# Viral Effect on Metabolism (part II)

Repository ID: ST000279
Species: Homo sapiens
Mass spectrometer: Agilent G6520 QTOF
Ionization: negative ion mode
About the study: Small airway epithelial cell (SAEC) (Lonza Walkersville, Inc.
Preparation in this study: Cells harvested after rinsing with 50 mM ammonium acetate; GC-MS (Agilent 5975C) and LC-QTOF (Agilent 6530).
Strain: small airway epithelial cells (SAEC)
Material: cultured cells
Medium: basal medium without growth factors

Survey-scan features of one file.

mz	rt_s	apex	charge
230.990	1754	4.3e3	-
325.020	1766	5.4e3	-
230.991	1781	4.0e3	-
249.026	1783	7.2e3	-
249.024	1808	6.4e3	-
209.070	1841	5.7e3	-
249.023	1850	7.2e3	-
249.023	1897	7.6e3	-
233.046	1908	1.2e4	-
208.072	1926	1.4e4	-
249.025	1943	7.4e3	-
61.989	1950	3.9e3	-
249.027	1961	7.4e3	1
119.035	1963	9.3e4	1
982.992	1963	5.8e4	1
255.233	1963	4.7e4	1
966.997	1963	4.5e4	1
805.985	1963	3.2e4	1
283.264	1963	3.0e4	1
966.000	1963	2.7e4	-
1040.038	1963	1.6e4	1
996.011	1963	1.5e4	1
1033.987	1963	1.5e4	1
1176.237	1963	1.1e4	1
955.971	1963	9.1e3	1
940.000	1963	7.4e3	1
253.216	1963	4.6e3	-
207.070	1969	9.9e4	-
249.026	1970	7.8e3	-
271.083	1986	3.9e3	-
249.029	1999	7.6e3	-
249.025	2003	7.8e3	-
285.100	2008	1.8e4	-
59.015	2012	6.5e3	-
193.054	2019	1.1e4	-
141.017	2033	7.1e3	1
247.050	2040	1.3e4	-
980.017	2043	3.5e5	-
247.063	2046	1.3e4	1
154.958	2046	1.1e4	-
283.279	2046	7.2e3	-
175.054	2047	2.0e5	-
172.969	2047	1.7e4	-
119.026	2047	1.2e4	-
193.066	2047	1.2e4	1
209.081	2047	5.7e3	-
177.053	2048	9.0e3	-
253.087	2048	5.9e3	1
207.082	2049	1.1e5	-
233.059	2049	1.2e4	-
982.991	2052	6.9e4	-
1033.988	2052	3.3e4	1
996.011	2052	1.9e4	1
1040.039	2052	1.6e4	1
955.971	2052	1.4e4	1
1176.235	2052	1.3e4	1
939.999	2052	1.1e4	-
249.025	2078	7.9e3	-
